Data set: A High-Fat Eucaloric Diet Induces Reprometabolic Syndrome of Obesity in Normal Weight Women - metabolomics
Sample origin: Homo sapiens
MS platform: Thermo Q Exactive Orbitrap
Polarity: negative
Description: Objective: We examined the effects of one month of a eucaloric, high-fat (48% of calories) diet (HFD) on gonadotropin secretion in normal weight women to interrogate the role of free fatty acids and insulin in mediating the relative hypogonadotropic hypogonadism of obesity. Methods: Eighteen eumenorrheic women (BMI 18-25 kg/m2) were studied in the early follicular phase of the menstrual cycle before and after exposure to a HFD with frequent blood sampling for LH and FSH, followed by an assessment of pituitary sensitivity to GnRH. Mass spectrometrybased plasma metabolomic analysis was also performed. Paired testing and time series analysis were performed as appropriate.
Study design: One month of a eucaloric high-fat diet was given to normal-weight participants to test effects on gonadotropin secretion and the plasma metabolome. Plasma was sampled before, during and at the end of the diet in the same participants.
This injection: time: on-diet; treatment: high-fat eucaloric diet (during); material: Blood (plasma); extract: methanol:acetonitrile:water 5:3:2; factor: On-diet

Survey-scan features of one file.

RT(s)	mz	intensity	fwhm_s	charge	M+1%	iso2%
239	148.918	3.3e4	5	-	-	-
240	230.909	4.7e4	12	-	-	-
240	129.003	3.9e4	10	-	-	-
240	211.073	2.6e4	6	-	-	-
240	243.909	3.6e5	16	-	-	-
240	160.938	2.9e5	16	-	-	-
240	135.894	2.4e5	14	-	-	-
240	196.885	2.2e5	14	-	-	-
240	161.913	1.7e5	12	-	-	-
240	234.920	1.7e5	11	-	-	-
240	162.934	1.1e5	18	-	-	-
240	132.899	1.1e5	12	-	-	-
240	98.954	9.3e4	15	-	-	-
240	137.891	7.8e4	13	-	-	-
240	149.936	6.7e4	14	-	-	-
240	164.934	6.3e4	8	-	-	-
240	122.974	5.5e4	18	-	-	-
240	159.978	5.0e4	11	-	-	-
240	147.920	4.5e4	15	-	-	-
240	238.913	4.4e4	13	-	-	-
240	260.902	4.1e4	15	-	-	-
240	130.956	3.9e4	13	-	-	-
240	203.067	3.4e4	10	-	-	-
240	191.947	3.4e4	4	-	-	-
240	196.910	3.4e4	8	-	-	-
240	190.949	3.3e4	2	-	-	-
240	188.949	3.2e4	4	-	-	-
240	217.020	3.2e4	2	-	-	-
240	176.894	3.1e4	12	-	-	-
240	189.974	3.0e4	7	-	-	-
240	203.004	2.6e4	2	-	-	-
240	275.881	1.3e5	16	-	-	-
240	197.903	1.1e5	16	-	-	-
240	132.029	8.2e4	16	-	-	-
240	199.919	6.3e4	21	-	-	-
240	153.913	4.4e4	22	-	-	-
240	172.997	3.7e4	18	-	-	-
240	114.987	3.6e4	10	-	-	-
240	118.943	3.1e4	5	-	-	-
240	201.858	3.1e4	9	-	-	-
240	102.932	3.0e4	5	-	-	-
240	244.907	2.7e4	4	-	-	-
241	213.898	3.9e4	11	-	-	-
241	300.900	2.7e4	4	-	-	-
241	146.922	6.6e4	17	-	-	-
241	178.950	5.0e4	19	-	-	-
241	173.008	3.6e4	9	-	-	-
241	182.056	2.7e4	4	-	-	-
241	197.885	2.6e4	2	-	-	-
241	140.034	2.4e4	3	-	-	-
241	310.903	6.5e4	17	-	-	-
241	316.890	5.6e4	8	-	-	-
242	214.859	1.6e5	10	-	-	-
242	200.858	1.3e5	12	-	-	-
242	153.030	3.5e4	2	-	-	-
243	217.854	3.1e5	12	-	-	-
243	125.071	6.1e4	24	-	-	-
243	199.850	3.8e4	11	-	-	-
243	111.038	2.8e4	3	-	-	-
243	341.796	2.7e4	2	-	-	-
243	112.003	2.5e4	5	-	-	-
243	200.880	2.4e4	4	-	-	-
243	142.982	4.3e4	27	-	-	-
243	99.055	2.5e4	4	-	-	-
243	316.779	8.3e4	8	-	-	-
243	158.949	2.7e4	2	-	-	-
243	229.084	2.6e4	4	-	-	-
243	214.933	2.4e4	4	-	-	-
244	292.837	9.5e4	9	-	-	-
244	103.039	6.8e4	25	-	-	-
244	336.796	6.4e4	14	-	-	-
244	139.061	5.4e4	13	-	-	-
244	108.044	5.1e4	29	-	-	-
244	317.779	3.6e4	5	-	-	-
244	149.071	3.4e4	3	-	-	-
244	215.914	3.0e4	7	-	-	-
244	90.008	8.8e4	10	-	-	-
244	201.078	8.4e4	11	-	-	-
244	274.884	7.4e4	16	-	-	-
244	168.077	6.9e4	23	-	-	-
244	66.008	6.1e4	15	-	-	-
244	188.057	5.8e4	15	-	-	-
244	94.003	5.5e4	20	-	-	-
244	106.043	4.5e4	3	-	-	-
244	84.021	4.2e4	28	-	-	-
244	123.066	3.9e4	11	-	-	-
244	258.923	3.8e4	20	-	-	-
244	148.062	3.4e4	7	-	-	-
244	179.093	3.3e4	2	-	-	-
244	211.073	2.7e4	4	-	-	-
245	164.065	3.6e4	17	-	-	-
246	146.046	2.9e4	4	-	-	-
246	337.797	1.0e5	16	-	-	-
246	339.796	8.6e4	16	-	-	-
246	276.880	4.3e4	15	-	-	-
246	163.062	4.1e5	25	-	-	-
246	175.062	2.2e5	27	-	-	-
246	133.040	1.8e5	15	-	-	-
246	160.051	1.8e5	14	-	-	-
246	189.078	1.8e5	23	-	-	-
246	202.073	1.2e5	7	-	-	-
246	216.089	9.2e4	22	-	-	-
246	214.073	8.5e4	10	-	-	-
246	169.051	7.1e4	10	-	-	-
246	158.046	6.8e4	7	-	-	-
246	181.072	5.5e4	19	-	-	-
246	126.066	5.3e4	26	-	-	-
246	212.917	5.2e4	7	-	-	-
246	199.062	5.0e4	21	-	-	-
246	293.892	4.5e4	20	-	-	-
246	149.082	4.4e4	11	-	-	-
246	307.908	4.3e4	10	-	-	-
246	178.073	3.8e4	3	-	-	-
246	199.073	3.5e4	6	-	-	-
246	145.040	3.5e4	13	-	-	-
246	160.070	3.3e4	3	-	-	-
246	164.057	3.2e4	2	-	-	-
246	100.924	2.7e4	4	-	-	-
246	204.077	2.6e4	4	-	-	-
247	121.039	3.6e5	19	1	7	-
247	131.035	3.2e5	21	-	-	-
247	116.024	2.7e5	13	-	-	-
247	162.066	2.3e5	26	-	-	-
247	149.046	2.2e5	15	-	-	-
247	139.050	1.9e5	23	-	-	-
247	135.055	1.8e5	15	-	-	-
247	161.046	1.6e5	15	-	-	-
247	98.035	1.6e5	21	-	-	-
247	178.061	1.6e5	16	-	-	-
247	187.062	1.4e5	11	-	-	-
247	173.046	1.1e5	15	-	-	-
247	112.050	9.7e4	25	-	-	-
247	151.061	8.9e4	17	-	-	-
247	135.030	8.7e4	18	-	-	-
247	94.040	8.3e4	7	-	-	-
247	117.020	7.2e4	14	-	-	-
247	191.057	7.1e4	17	-	-	-
247	147.030	7.0e4	13	-	-	-
247	228.089	6.5e4	3	-	-	-
247	203.057	6.0e4	16	-	-	-
247	147.055	5.8e4	14	-	-	-
247	132.019	5.7e4	15	-	-	-
247	158.035	5.1e4	15	-	-	-
247	155.035	5.0e4	20	-	-	-
247	129.045	5.0e4	17	-	-	-
247	137.054	4.9e4	16	-	-	-
247	219.088	4.9e4	27	-	-	-
247	232.084	4.2e4	13	-	-	-
247	242.911	4.1e4	15	-	-	-
247	196.072	3.9e4	16	-	-	-
247	185.046	3.8e4	10	-	-	-
247	96.044	3.7e4	18	-	-	-
247	106.043	3.7e4	2	-	-	-
247	213.078	3.7e4	7	-	-	-
247	215.093	3.7e4	13	-	-	-
247	165.066	3.4e4	14	-	-	-
247	195.088	2.9e4	4	-	-	-
247	94.028	1.1e5	18	-	-	-
247	256.927	8.5e4	16	-	-	-
247	165.041	4.8e4	17	-	-	-
247	241.084	3.2e4	2	-	-	-
247	204.928	3.2e4	7	-	-	-
247	140.045	2.3e5	29	-	-	-
247	111.055	1.3e5	29	-	-	-
247	78.958	1.1e5	21	-	-	-
248	174.946	3.0e5	19	-	-	-
248	88.987	1.9e5	14	-	-	-
248	340.796	1.7e5	14	1	19	38
248	166.061	1.6e5	20	-	-	-
248	193.072	1.1e5	16	-	-	-
248	174.066	9.4e4	13	-	-	-
248	137.046	9.3e4	19	-	-	-
248	84.019	8.7e4	22	-	-	-
248	210.921	8.0e4	16	-	-	-
248	192.077	7.4e4	15	-	-	-
248	270.943	7.1e4	22	-	-	-
248	196.894	7.0e4	12	-	-	-
248	176.046	6.8e4	22	-	-	-
248	196.905	5.6e4	14	-	-	-
248	217.073	5.2e4	14	-	-	-
248	149.054	4.9e4	26	-	-	-
248	201.904	4.2e4	12	-	-	-
248	129.003	3.6e4	12	-	-	-
248	226.073	3.3e4	7	-	-	-
248	92.013	3.2e4	7	-	-	-
248	150.889	3.1e4	8	-	-	-
248	170.046	3.0e4	7	-	-	-
248	117.029	2.3e4	3	-	-	-
248	151.050	1.2e5	19	-	-	-
248	288.899	7.2e4	15	-	-	-
248	172.051	5.4e4	13	-	-	-
248	153.066	5.2e4	16	-	-	-
248	167.057	5.0e4	22	-	-	-
248	170.978	4.1e4	10	-	-	-
248	262.881	3.9e4	6	-	-	-
248	218.068	3.5e4	14	-	-	-
248	169.908	3.4e4	13	-	-	-
248	116.961	3.1e4	2	-	-	-
248	154.061	1.5e5	30	-	-	-
248	285.990	1.1e5	9	-	-	-
248	334.798	1.0e5	14	-	-	-
248	286.998	3.1e4	5	-	-	-
248	133.922	2.6e4	3	-	-	-
249	164.895	3.5e5	30	-	-	-
249	210.958	1.7e5	12	-	-	-
249	134.959	1.4e5	12	-	-	-
249	338.795	1.2e5	14	-	-	-
249	190.062	6.4e4	15	-	-	-
249	117.003	5.7e4	11	-	-	-
249	176.057	5.2e4	19	-	-	-
249	182.961	5.2e4	9	-	-	-
249	207.088	5.1e4	22	-	-	-
249	184.903	4.7e4	11	-	-	-
249	177.041	4.6e4	22	-	-	-
249	255.949	4.5e4	17	-	-	-
249	220.084	4.3e4	10	-	-	-
249	203.029	4.1e4	5	-	-	-
249	276.896	3.8e4	6	-	-	-
249	198.901	3.7e4	8	-	-	-
249	214.933	3.6e4	9	-	-	-
249	181.966	3.6e4	9	-	-	-
249	336.957	3.3e4	4	-	-	-
249	114.987	3.1e4	6	-	-	-
249	224.966	3.0e4	3	-	-	-
249	234.885	2.6e4	11	-	-	-
249	196.977	4.6e4	18	-	-	-
250	237.992	9.1e4	11	-	-	-
250	212.937	4.4e4	16	-	-	-
250	215.914	2.4e4	4	-	-	-
250	254.949	2.5e5	12	-	-	-
250	85.039	5.1e4	39	-	-	-
250	198.918	5.0e4	10	-	-	-
250	230.948	3.6e4	10	-	-	-
250	314.916	3.4e4	12	-	-	-
250	350.973	3.4e4	4	-	-	-
250	198.931	3.2e4	3	-	-	-
251	240.871	3.2e5	31	-	-	-
251	240.933	3.2e5	11	-	-	-
251	174.991	2.5e5	16	-	-	-
251	238.870	2.4e5	28	-	-	-
251	180.965	2.1e5	11	-	-	-
251	224.974	2.1e5	11	-	-	-
251	189.007	2.1e5	10	-	-	-
251	237.871	2.0e5	31	-	-	-
251	144.998	1.9e5	11	1	15	14
251	223.976	1.7e5	9	-	-	-
251	188.009	1.7e5	8	1	18	-
251	194.981	1.7e5	11	-	-	-
251	159.014	1.6e5	10	-	-	-
251	242.873	1.4e5	28	-	-	-
251	130.982	1.3e5	10	-	-	-
251	239.871	1.3e5	30	-	-	-
251	238.990	1.2e5	9	-	-	-
251	209.961	1.2e5	12	-	-	-
251	162.954	9.9e4	11	-	-	-
251	152.970	9.5e4	13	-	-	-
251	242.930	9.1e4	9	-	-	-
251	98.043	6.3e4	37	-	-	-
251	258.943	5.6e4	8	-	-	-
251	241.933	5.5e4	12	-	-	-
251	204.904	5.3e4	17	-	-	-
251	272.959	5.3e4	13	-	-	-
251	256.946	4.9e4	15	-	-	-
251	202.903	3.7e4	17	-	-	-
251	164.944	2.9e4	2	-	-	-
251	212.947	2.6e4	2	-	-	-
251	300.900	3.2e4	11	-	-	-
252	163.050	3.9e4	14	-	-	-
252	160.015	3.1e4	4	-	-	-
252	195.088	2.8e4	4	-	-	-
252	146.046	2.3e4	3	-	-	-
252	206.068	2.9e4	12	-	-	-
252	124.058	2.7e4	9	-	-	-
252	129.045	2.1e4	2	-	-	-
252	142.061	3.6e4	19	-	-	-
252	198.905	2.8e4	12	-	-	-
253	236.870	1.2e5	32	-	-	-
253	189.041	3.2e4	11	-	-	-
253	195.982	2.6e4	5	-	-	-
253	169.061	1.1e5	25	-	-	-
254	149.035	6.7e4	13	-	-	-
254	252.970	5.8e4	15	-	-	-
254	162.030	4.6e4	14	-	-	-
254	167.045	4.5e4	17	-	-	-
254	209.068	3.2e4	14	-	-	-
254	123.030	2.7e4	24	-	-	-
254	184.072	2.7e4	17	-	-	-
254	258.923	2.4e4	4	-	-	-
254	211.083	1.9e4	3	-	-	-
254	99.027	2.3e4	1	-	-	-
254	223.083	2.3e4	5	-	-	-
255	134.896	3.1e4	4	-	-	-
255	153.041	2.4e4	19	-	-	-
255	77.013	2.2e4	14	-	-	-
255	150.937	7.6e4	17	-	-	-
255	178.932	6.6e4	13	-	-	-
255	124.039	5.4e4	17	-	-	-
255	131.045	2.9e4	3	-	-	-
255	192.964	2.7e4	14	-	-	-
255	195.052	2.6e4	9	-	-	-
255	155.056	2.3e4	4	-	-	-
255	253.988	2.2e4	5	-	-	-
255	122.043	2.0e4	4	-	-	-
255	214.896	3.2e4	17	-	-	-
256	160.976	3.5e5	15	-	-	-
256	135.019	1.2e5	20	-	-	-
256	132.981	1.0e5	12	-	-	-
256	270.926	4.1e4	14	-	-	-
256	208.072	4.0e4	16	-	-	-
256	219.851	2.3e4	11	-	-	-
256	262.819	2.2e4	13	-	-	-
256	352.935	1.8e4	1	-	-	-
256	161.893	3.7e5	27	-	-	-
256	158.892	3.5e5	26	-	-	-
256	146.960	3.0e5	17	-	-	-
256	119.024	2.0e5	19	-	-	-
256	234.872	1.9e5	30	-	-	-
256	224.938	1.4e5	16	-	-	-
256	118.965	1.3e5	12	-	-	-
256	238.954	1.2e5	17	-	-	-
256	196.943	6.9e4	15	-	-	-
256	90.970	5.4e4	16	-	-	-
256	260.902	5.2e4	15	-	-	-
256	194.056	5.1e4	17	-	-	-
256	256.910	4.8e4	16	-	-	-
256	172.885	4.2e4	17	-	-	-
256	200.880	4.0e4	17	-	-	-
256	246.887	4.0e4	31	-	-	-
256	206.980	3.5e4	10	-	-	-
256	150.889	2.7e4	15	-	-	-
256	220.996	2.6e4	12	-	-	-
256	99.007	2.6e4	7	-	-	-
256	206.068	2.6e4	6	-	-	-
256	178.942	2.6e4	18	-	-	-
256	183.077	2.5e4	18	-	-	-
256	256.866	2.3e4	24	-	-	-
256	125.928	2.2e4	17	-	-	-
256	138.018	2.1e4	3	-	-	-
256	192.948	3.4e4	10	-	-	-
256	274.918	2.1e4	11	-	-	-
257	134.046	1.8e4	3	-	-	-
258	168.948	4.4e4	24	-	-	-
258	133.059	1.6e4	2	-	-	-
258	96.027	3.0e4	11	-	-	-
258	92.013	1.6e4	3	-	-	-
259	145.061	1.6e4	4	-	-	-
259	118.926	4.1e5	12	-	-	-
259	223.083	2.0e4	6	-	-	-
259	228.915	2.0e4	15	-	-	-
260	100.925	2.0e4	19	-	-	-
260	142.943	1.8e4	8	-	-	-
260	181.061	1.5e4	2	-	-	-
260	341.796	1.8e4	5	-	-	-
260	201.858	1.5e4	3	-	-	-
261	247.886	2.0e4	13	-	-	-
261	242.911	1.7e4	5	-	-	-
261	92.973	1.6e4	7	-	-	-
261	269.983	1.6e4	10	-	-	-
261	215.914	1.6e4	8	-	-	-
262	139.943	2.0e4	11	-	-	-
262	208.940	1.7e4	3	-	-	-
262	88.039	1.4e4	7	-	-	-
262	116.934	4.1e4	8	-	-	-
263	253.988	2.0e4	12	-	-	-
263	316.779	1.9e4	6	-	-	-
263	258.944	2.0e4	10	-	-	-
264	99.990	2.1e4	3	-	-	-
264	101.932	2.0e4	4	-	-	-
264	232.869	1.8e4	9	-	-	-
264	198.905	1.6e4	13	-	-	-
264	135.038	1.5e4	4	-	-	-
264	190.928	2.4e4	10	-	-	-
264	256.846	1.8e4	5	-	-	-
264	173.104	1.5e4	3	-	-	-
265	166.025	1.9e4	6	-	-	-
266	260.818	1.9e4	6	-	-	-
266	176.057	1.6e4	3	-	-	-
266	223.083	1.6e4	6	-	-	-
266	258.923	1.8e4	10	-	-	-
266	161.012	1.6e4	7	-	-	-
266	155.056	1.5e4	5	-	-	-
266	192.041	1.5e4	14	-	-	-
267	272.861	1.8e4	18	-	-	-
267	230.948	1.4e4	12	-	-	-
268	109.014	1.6e4	11	-	-	-
268	145.032	1.5e4	3	-	-	-
269	311.902	1.4e4	7	-	-	-
270	116.924	4.9e4	2	-	-	-
270	254.865	1.6e4	22	-	-	-
270	117.931	1.9e4	13	-	-	-
270	173.082	1.6e4	8	-	-	-
276	115.002	1.9e4	26	-	-	-
276	118.926	2.0e5	4	-	-	-
276	156.990	2.6e4	33	-	-	-
276	94.982	2.0e4	8	-	-	-
279	94.982	2.1e4	11	-	-	-
280	118.926	2.1e5	5	-	-	-
280	80.000	1.5e4	20	-	-	-
281	100.998	1.7e5	4	-	-	-
282	116.924	5.8e4	13	-	-	-
283	118.926	2.3e5	4	-	-	-
288	118.926	2.3e5	4	-	-	-
295	100.998	1.8e5	2	-	-	-
297	118.926	2.2e5	7	-	-	-
299	118.926	2.4e5	2	-	-	-
